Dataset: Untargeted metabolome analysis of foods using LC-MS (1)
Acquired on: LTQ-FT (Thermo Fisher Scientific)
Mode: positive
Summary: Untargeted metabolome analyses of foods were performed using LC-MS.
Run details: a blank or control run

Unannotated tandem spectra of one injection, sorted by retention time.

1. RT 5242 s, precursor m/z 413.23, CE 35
> 395.44(1.00)
> 377.30(0.50)
> 319.27(0.37)
> 279.37(0.33)
> 311.60(0.32)
> 326.29(0.30)
> 243.18(0.28)
> 303.15(0.27)
> 369.36(0.26)
> 367.36(0.25)
> 245.61(0.21)
> 240.96(0.18)
> 363.93(0.17)
> 383.04(0.16)

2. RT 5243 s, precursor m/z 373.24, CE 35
> 355.22(1.00)
> 232.11(0.21)
> 279.27(0.12)
> 243.30(0.11)
> 197.31(0.10)
> 339.43(0.08)
> 155.11(0.08)
> 116.80(0.08)
> 245.12(0.07)
> 301.84(0.06)
> 281.34(0.06)
> 345.33(0.05)
> 225.24(0.05)
> 332.19(0.05)

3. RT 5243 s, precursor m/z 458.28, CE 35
> 440.57(1.00)
> 417.56(0.34)
> 381.22(0.13)
> 412.00(0.13)
> 351.20(0.10)

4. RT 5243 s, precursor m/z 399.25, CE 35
> 279.27(1.00)
> 381.28(0.80)
> 363.05(0.23)
> 269.33(0.14)
> 349.22(0.11)
> 253.19(0.10)
> 225.90(0.09)
> 142.87(0.07)
> 195.08(0.07)
> 166.98(0.07)
> 311.32(0.07)
> 135.97(0.06)
> 212.03(0.06)
> 341.27(0.06)

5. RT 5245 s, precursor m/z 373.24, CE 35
> 355.19(1.00)
> 281.23(0.43)
> 337.29(0.40)
> 279.39(0.31)
> 257.30(0.25)
> 283.15(0.19)
> 146.85(0.14)
> 241.25(0.09)
> 261.33(0.08)
> 202.97(0.08)
> 181.26(0.07)
> 168.73(0.07)
> 311.50(0.05)
> 235.18(0.05)

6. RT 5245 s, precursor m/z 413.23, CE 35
> 395.27(1.00)
> 227.28(0.45)
> 279.10(0.35)
> 201.07(0.31)
> 186.95(0.27)
> 297.46(0.25)
> 257.26(0.21)
> 301.23(0.20)
> 178.10(0.19)
> 369.79(0.19)
> 226.18(0.19)
> 413.00(0.18)
> 269.24(0.16)
> 351.26(0.16)

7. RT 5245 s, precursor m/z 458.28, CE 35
> 331.09(1.00)
> 339.36(0.90)
> 346.24(0.72)
> 164.94(0.60)
> 414.46(0.59)
> 426.98(0.59)
> 412.27(0.54)
> 441.85(0.32)
> 303.43(0.27)
> 252.88(0.26)
> 385.78(0.23)
> 255.12(0.23)

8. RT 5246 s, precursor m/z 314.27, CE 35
> 297.14(1.00)
> 296.09(0.22)
> 279.21(0.08)
> 283.22(0.06)
> 297.77(0.03)
> 193.21(0.02)
> 213.15(0.02)
> 184.08(0.02)
> 267.69(0.02)
> 137.21(0.02)

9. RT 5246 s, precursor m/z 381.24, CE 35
> 363.32(1.00)
> 340.50(0.14)
> 279.34(0.14)
> 293.27(0.11)
> 307.44(0.09)
> 162.18(0.05)
> 339.89(0.05)
> 349.40(0.04)
> 311.27(0.04)
> 362.37(0.04)
> 268.93(0.03)
> 247.32(0.03)
> 303.26(0.03)
> 209.29(0.02)

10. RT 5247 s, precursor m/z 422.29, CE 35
> 225.26(1.00)
> 404.13(0.70)
> 154.81(0.65)
> 355.31(0.64)
> 162.87(0.59)
> 372.05(0.48)
> 169.07(0.44)
> 319.21(0.44)
> 379.21(0.44)
> 285.40(0.37)
> 337.15(0.37)
> 358.51(0.35)
> 146.85(0.33)
> 159.17(0.32)

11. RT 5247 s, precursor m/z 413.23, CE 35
> 394.89(1.00)
> 311.14(0.82)
> 395.50(0.64)
> 291.28(0.62)
> 136.01(0.48)
> 325.49(0.47)
> 287.56(0.45)
> 282.00(0.35)
> 376.92(0.30)
> 285.16(0.30)
> 319.31(0.28)
> 144.00(0.28)
> 301.25(0.22)
> 215.04(0.21)

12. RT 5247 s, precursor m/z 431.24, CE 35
> 413.25(1.00)
> 283.46(0.70)
> 321.29(0.68)
> 397.16(0.64)
> 295.47(0.41)
> 311.58(0.39)
> 213.45(0.38)
> 207.41(0.35)
> 345.45(0.34)
> 168.33(0.25)
> 414.51(0.25)
> 157.12(0.24)
> 367.70(0.20)
> 229.30(0.19)

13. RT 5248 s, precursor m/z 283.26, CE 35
> 265.24(1.00)
> 247.19(0.39)
> 225.03(0.24)
> 177.19(0.10)
> 135.07(0.09)
> 163.07(0.08)
> 95.02(0.07)
> 241.30(0.07)
> 157.03(0.07)
> 97.01(0.06)
> 110.82(0.06)
> 183.06(0.06)
> 123.00(0.05)
> 239.30(0.05)

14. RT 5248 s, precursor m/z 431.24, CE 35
> 412.82(1.00)
> 395.18(0.61)
> 397.30(0.52)
> 311.39(0.48)
> 314.87(0.44)
> 390.19(0.44)
> 357.36(0.38)
> 312.36(0.33)
> 253.04(0.29)
> 247.14(0.26)
> 313.17(0.24)
> 237.00(0.23)
> 413.78(0.20)
> 267.32(0.20)

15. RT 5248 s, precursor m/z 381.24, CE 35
> 363.25(1.00)
> 245.57(0.13)
> 321.20(0.11)
> 339.77(0.11)
> 335.34(0.10)
> 212.71(0.07)
> 221.10(0.05)
> 319.38(0.04)
> 310.93(0.03)
> 297.54(0.03)
> 300.08(0.03)
> 302.59(0.02)
> 223.35(0.02)
> 337.46(0.02)

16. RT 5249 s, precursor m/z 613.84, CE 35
> 567.31(1.00)
> 596.31(0.66)
> 555.68(0.22)
> 594.42(0.20)
> 595.50(0.20)
> 565.55(0.17)

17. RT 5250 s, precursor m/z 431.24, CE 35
> 413.34(1.00)
> 385.29(0.62)
> 321.29(0.61)
> 329.01(0.55)
> 255.16(0.38)
> 381.06(0.37)
> 265.13(0.33)
> 397.46(0.32)
> 390.17(0.28)
> 386.93(0.26)
> 317.32(0.25)
> 249.25(0.23)
> 354.49(0.23)
> 357.13(0.20)

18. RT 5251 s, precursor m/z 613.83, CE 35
> 276.04(1.00)
> 354.19(0.68)
> 471.55(0.55)
> 209.30(0.49)
> 493.20(0.23)

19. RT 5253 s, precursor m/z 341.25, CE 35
> 323.32(1.00)
> 247.30(0.12)
> 120.91(0.05)
> 299.13(0.05)
> 259.14(0.04)
> 305.39(0.04)
> 169.34(0.04)
> 295.51(0.03)
> 167.15(0.03)
> 173.00(0.03)
> 161.23(0.02)
> 109.09(0.02)
> 197.34(0.02)
> 233.09(0.02)

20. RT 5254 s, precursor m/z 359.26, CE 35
> 341.26(1.00)
> 251.27(0.30)
> 265.22(0.16)
> 323.30(0.07)
> 247.43(0.05)
> 325.21(0.03)
> 155.08(0.02)
> 238.10(0.02)
> 275.02(0.02)
> 310.07(0.02)
> 187.19(0.02)
> 350.06(0.02)
> 232.86(0.02)
> 299.13(0.02)

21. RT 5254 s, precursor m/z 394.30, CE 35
> 376.59(1.00)
> 287.95(0.95)
> 341.13(0.83)
> 267.15(0.78)
> 331.10(0.64)
> 226.94(0.55)
> 359.14(0.42)
> 336.32(0.37)
> 323.35(0.28)
> 345.54(0.26)

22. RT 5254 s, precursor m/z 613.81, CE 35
> 567.34(1.00)
> 383.18(0.97)
> 595.55(0.81)
> 238.98(0.73)
> 333.34(0.62)
> 279.14(0.30)
> 332.31(0.27)
> 466.19(0.16)

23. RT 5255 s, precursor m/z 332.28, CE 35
> 291.01(1.00)
> 261.28(0.86)
> 315.01(0.80)
> 297.03(0.71)
> 233.05(0.70)
> 278.90(0.62)
> 314.18(0.59)
> 286.14(0.47)
> 239.02(0.47)
> 304.32(0.46)
> 279.59(0.43)
> 183.19(0.40)
> 227.16(0.33)
> 98.97(0.32)

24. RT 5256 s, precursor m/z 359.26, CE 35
> 341.19(1.00)
> 251.33(0.57)
> 265.19(0.20)
> 209.70(0.09)
> 314.85(0.07)
> 323.34(0.05)
> 123.13(0.05)
> 151.19(0.05)
> 121.23(0.04)
> 269.23(0.03)
> 195.97(0.03)
> 325.08(0.03)
> 233.38(0.03)
> 210.81(0.02)

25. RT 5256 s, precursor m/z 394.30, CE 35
> 376.09(1.00)
> 341.35(0.75)
> 359.01(0.54)
> 345.03(0.44)
> 219.31(0.37)
> 377.34(0.31)
> 188.62(0.30)
> 311.14(0.24)
> 334.18(0.19)
> 198.97(0.19)
> 261.21(0.14)

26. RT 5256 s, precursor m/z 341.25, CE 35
> 325.25(1.00)
> 249.37(0.10)
> 301.14(0.07)
> 324.48(0.04)
> 247.23(0.04)
> 195.06(0.03)
> 197.12(0.03)
> 307.50(0.03)
> 111.13(0.02)
> 294.12(0.02)
> 150.85(0.02)
> 283.42(0.02)
> 299.38(0.02)
> 168.86(0.01)

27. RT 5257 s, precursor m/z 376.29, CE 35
> 341.29(1.00)
> 358.35(0.32)
> 359.30(0.19)
> 327.17(0.13)
> 291.22(0.08)
> 239.14(0.05)
> 207.21(0.04)
> 177.15(0.04)
> 152.06(0.04)
> 357.25(0.04)
> 334.81(0.03)
> 121.03(0.03)
> 312.50(0.03)
> 283.90(0.02)

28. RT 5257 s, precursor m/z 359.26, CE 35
> 341.36(1.00)
> 251.25(0.19)
> 265.33(0.10)
> 247.35(0.05)
> 314.82(0.05)
> 135.27(0.02)
> 323.51(0.02)
> 253.14(0.02)
> 342.32(0.02)
> 187.28(0.02)
> 326.66(0.02)
> 328.29(0.01)
> 272.22(0.01)
> 273.22(0.01)

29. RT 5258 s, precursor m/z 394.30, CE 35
> 341.29(1.00)
> 377.21(0.77)
> 149.71(0.56)
> 311.58(0.51)
> 132.96(0.36)
> 340.25(0.36)
> 320.42(0.33)
> 231.02(0.32)
> 358.68(0.31)
> 376.06(0.30)
> 191.15(0.30)
> 327.22(0.30)
> 349.11(0.23)
> 345.31(0.21)

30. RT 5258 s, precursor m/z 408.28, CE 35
> 390.75(1.00)
> 393.50(0.43)
> 391.46(0.26)
> 302.37(0.23)
> 127.12(0.21)
> 360.21(0.20)
> 140.82(0.17)
> 318.78(0.17)
> 359.04(0.15)
> 343.18(0.15)
> 279.18(0.14)
> 341.45(0.14)
> 273.32(0.13)
> 229.10(0.12)

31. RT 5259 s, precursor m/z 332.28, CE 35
> 227.34(1.00)
> 313.66(0.81)
> 145.75(0.73)
> 279.30(0.73)
> 297.97(0.57)
> 265.18(0.53)
> 182.96(0.46)
> 255.13(0.29)
> 304.28(0.25)
> 291.15(0.25)
> 111.29(0.23)
> 253.11(0.21)

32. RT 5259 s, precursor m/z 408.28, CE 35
> 390.99(1.00)
> 223.11(0.75)

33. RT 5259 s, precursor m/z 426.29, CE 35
> 408.15(1.00)
> 281.40(0.31)
> 339.27(0.15)
> 374.76(0.13)
> 165.86(0.12)
> 139.14(0.12)
> 385.05(0.12)
> 409.88(0.12)
> 283.92(0.11)
> 380.21(0.10)
> 342.15(0.09)
> 396.26(0.08)
> 271.39(0.06)
> 356.53(0.06)

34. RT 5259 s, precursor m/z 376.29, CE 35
> 341.21(1.00)
> 358.48(0.70)
> 179.33(0.32)
> 322.39(0.26)
> 303.30(0.25)
> 209.20(0.22)
> 260.27(0.17)
> 228.76(0.15)
> 134.90(0.13)
> 246.81(0.11)
> 142.77(0.11)
> 335.28(0.11)
> 263.23(0.09)
> 300.50(0.07)

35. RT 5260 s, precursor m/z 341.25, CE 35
> 325.31(1.00)
> 301.43(0.07)
> 213.32(0.06)
> 326.03(0.06)
> 307.28(0.05)
> 249.17(0.05)
> 151.29(0.03)
> 264.98(0.02)
> 175.16(0.02)
> 135.25(0.02)
> 183.29(0.01)
> 323.36(0.01)
> 181.01(0.01)
> 255.23(0.01)

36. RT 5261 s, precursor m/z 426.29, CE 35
> 408.32(1.00)
> 381.30(0.24)
> 384.91(0.24)
> 409.11(0.23)
> 265.48(0.22)
> 201.05(0.21)
> 359.31(0.21)
> 322.12(0.19)
> 236.71(0.17)
> 285.17(0.15)
> 270.11(0.12)
> 156.87(0.09)

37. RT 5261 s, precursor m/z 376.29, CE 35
> 341.25(1.00)
> 358.24(0.12)
> 257.19(0.08)
> 221.28(0.03)
> 305.50(0.03)
> 109.05(0.03)

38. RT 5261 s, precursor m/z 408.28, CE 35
> 390.48(1.00)
> 359.14(0.33)
> 376.99(0.32)
> 279.06(0.31)
> 211.16(0.30)
> 355.52(0.29)
> 323.15(0.19)
> 273.10(0.18)
> 141.44(0.17)
> 273.70(0.16)
> 372.50(0.15)
> 341.37(0.14)
> 201.89(0.13)
> 286.99(0.13)

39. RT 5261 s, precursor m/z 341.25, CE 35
> 325.30(1.00)
> 311.70(0.07)
> 308.09(0.06)
> 326.36(0.06)
> 241.55(0.05)
> 301.42(0.04)
> 248.35(0.04)
> 110.75(0.03)
> 255.22(0.03)
> 131.00(0.03)
> 230.92(0.03)
> 153.23(0.03)
> 280.68(0.02)
> 121.04(0.02)

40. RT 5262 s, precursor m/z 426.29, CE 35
> 408.28(1.00)
> 407.60(0.45)
> 385.40(0.28)
> 297.30(0.27)
> 298.03(0.23)
> 395.55(0.17)
> 281.03(0.17)
> 390.47(0.17)
> 310.54(0.16)
> 327.47(0.15)
> 337.39(0.13)
> 150.59(0.12)
> 357.07(0.10)
> 375.20(0.10)

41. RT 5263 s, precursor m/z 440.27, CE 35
> 422.10(1.00)
> 373.38(0.51)
> 188.89(0.41)
> 330.18(0.38)
> 381.16(0.37)
> 335.61(0.35)
> 346.49(0.27)
> 369.10(0.25)
> 186.26(0.24)
> 214.92(0.21)
> 409.53(0.20)
> 255.15(0.20)
> 386.68(0.18)
> 156.89(0.16)

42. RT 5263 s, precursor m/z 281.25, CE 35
> 263.29(1.00)
> 245.26(0.61)
> 239.26(0.10)
> 223.17(0.10)
> 155.01(0.07)
> 149.08(0.06)
> 183.16(0.06)
> 168.70(0.06)
> 108.91(0.05)
> 193.13(0.04)
> 163.14(0.04)
> 219.33(0.04)
> 250.09(0.04)
> 95.01(0.04)

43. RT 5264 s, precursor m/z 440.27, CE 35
> 422.19(1.00)
> 277.31(0.36)
> 388.23(0.34)
> 405.45(0.26)
> 281.46(0.24)
> 248.26(0.24)
> 357.00(0.24)
> 335.20(0.22)
> 292.92(0.21)
> 399.38(0.20)
> 422.96(0.19)
> 321.45(0.17)
> 295.29(0.17)
> 170.16(0.16)

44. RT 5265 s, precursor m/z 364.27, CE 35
> 345.93(1.00)
> 346.54(0.83)
> 328.82(0.45)
> 157.05(0.30)
> 173.32(0.21)
> 225.00(0.21)
> 241.33(0.20)
> 246.11(0.20)
> 233.38(0.19)
> 216.82(0.19)
> 175.01(0.18)
> 326.39(0.16)
> 277.26(0.13)
> 113.10(0.11)

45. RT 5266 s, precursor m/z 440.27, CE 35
> 421.76(1.00)
> 393.98(0.64)
> 235.23(0.62)
> 281.13(0.60)
> 384.77(0.53)
> 391.31(0.44)
> 404.28(0.38)
> 386.72(0.37)
> 402.46(0.36)
> 263.25(0.34)
> 399.21(0.30)
> 192.92(0.26)
> 171.09(0.25)
> 353.48(0.24)

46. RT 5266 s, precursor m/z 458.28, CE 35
> 440.66(1.00)
> 439.82(0.81)
> 409.38(0.42)
> 400.45(0.41)
> 422.46(0.35)
> 346.27(0.29)
> 441.30(0.27)
> 411.60(0.21)
> 321.16(0.20)
> 426.37(0.19)
> 381.03(0.19)
> 423.22(0.19)
> 417.90(0.18)
> 369.04(0.17)

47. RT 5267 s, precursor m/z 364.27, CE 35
> 237.04(1.00)
> 346.69(0.35)
> 328.97(0.25)

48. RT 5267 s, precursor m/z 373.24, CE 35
> 355.47(1.00)
> 354.87(0.53)
> 281.22(0.19)
> 311.07(0.14)
> 239.30(0.13)
> 285.10(0.13)
> 149.26(0.13)
> 261.06(0.10)
> 315.43(0.09)
> 199.04(0.07)
> 227.43(0.07)
> 236.24(0.07)
> 342.37(0.07)
> 173.06(0.07)

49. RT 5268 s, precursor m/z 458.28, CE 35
> 280.74(1.00)
> 440.51(0.50)
> 441.48(0.50)
> 352.37(0.44)
> 409.16(0.34)
> 198.17(0.30)
> 327.27(0.26)
> 212.96(0.24)
> 413.28(0.15)
> 222.05(0.12)

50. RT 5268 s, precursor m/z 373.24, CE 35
> 355.07(1.00)
> 356.20(0.32)
> 337.22(0.30)
> 279.19(0.29)
> 280.91(0.24)
> 273.04(0.19)
> 211.33(0.17)
> 372.87(0.15)
> 156.98(0.12)
> 335.20(0.11)
> 251.18(0.09)
> 357.34(0.08)
> 293.03(0.08)
> 241.06(0.08)

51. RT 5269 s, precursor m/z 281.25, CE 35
> 263.18(1.00)
> 245.28(0.47)
> 239.24(0.17)
> 155.04(0.10)
> 168.99(0.10)
> 135.08(0.10)
> 223.20(0.08)
> 95.04(0.07)
> 224.97(0.06)
> 175.19(0.06)
> 199.32(0.06)
> 179.22(0.05)
> 217.31(0.05)
> 220.93(0.05)

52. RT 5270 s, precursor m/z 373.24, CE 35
> 355.33(1.00)
> 279.32(0.30)
> 281.16(0.26)
> 337.42(0.23)
> 354.64(0.13)
> 331.94(0.10)
> 265.40(0.09)
> 278.58(0.08)
> 339.39(0.08)
> 343.52(0.06)
> 245.22(0.06)
> 285.05(0.06)
> 253.19(0.06)
> 241.22(0.05)

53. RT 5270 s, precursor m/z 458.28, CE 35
> 440.18(1.00)
> 441.35(0.97)
> 409.36(0.79)
> 411.91(0.78)
> 439.46(0.70)
> 414.40(0.58)
> 331.29(0.34)
> 337.55(0.34)
> 369.05(0.30)
> 229.74(0.30)
> 379.01(0.25)
> 174.59(0.23)
> 182.83(0.23)
> 422.96(0.18)

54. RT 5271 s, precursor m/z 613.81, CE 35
> 563.38(1.00)
> 357.29(0.96)
> 411.33(0.72)
> 559.33(0.66)
> 355.49(0.62)
> 595.50(0.20)
> 578.05(0.18)

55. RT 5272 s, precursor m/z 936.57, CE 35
> 919.19(1.00)
> 919.81(0.34)
> 375.25(0.34)
> 898.23(0.14)
> 817.28(0.10)
> 485.53(0.09)
> 373.45(0.07)
> 637.17(0.06)
> 578.12(0.05)
> 265.19(0.05)
> 315.28(0.04)

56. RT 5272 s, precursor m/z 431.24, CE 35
> 397.46(1.00)
> 318.63(0.75)
> 354.52(0.59)
> 413.44(0.50)
> 279.32(0.46)
> 275.11(0.41)
> 142.89(0.40)
> 385.58(0.40)
> 321.19(0.34)
> 343.23(0.33)
> 229.89(0.25)
> 339.30(0.24)
> 414.12(0.23)
> 233.04(0.22)

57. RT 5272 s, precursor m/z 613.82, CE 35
> 596.05(1.00)
> 529.60(0.97)
> 413.29(0.47)
> 331.20(0.20)

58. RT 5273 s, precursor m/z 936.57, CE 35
> 919.53(1.00)
> 308.36(0.49)
> 484.88(0.29)
> 818.09(0.23)
> 533.23(0.17)
> 727.25(0.15)
> 815.77(0.15)
> 311.28(0.15)
> 327.27(0.14)
> 889.98(0.12)
> 415.13(0.10)
> 288.97(0.10)
> 841.07(0.10)
> 814.10(0.10)

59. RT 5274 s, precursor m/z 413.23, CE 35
> 367.34(1.00)
> 368.12(0.72)
> 395.26(0.71)
> 311.11(0.44)
> 243.26(0.40)
> 211.24(0.40)
> 275.22(0.28)
> 226.99(0.27)
> 299.25(0.23)
> 377.41(0.20)
> 256.89(0.17)

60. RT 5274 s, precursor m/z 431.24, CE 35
> 413.36(1.00)
> 414.07(0.77)
> 397.33(0.70)
> 371.32(0.64)
> 295.11(0.61)
> 315.36(0.50)
> 329.24(0.49)
> 375.15(0.48)
> 301.15(0.45)
> 194.85(0.41)
> 317.36(0.40)
> 390.47(0.36)
> 311.58(0.36)
> 341.08(0.33)
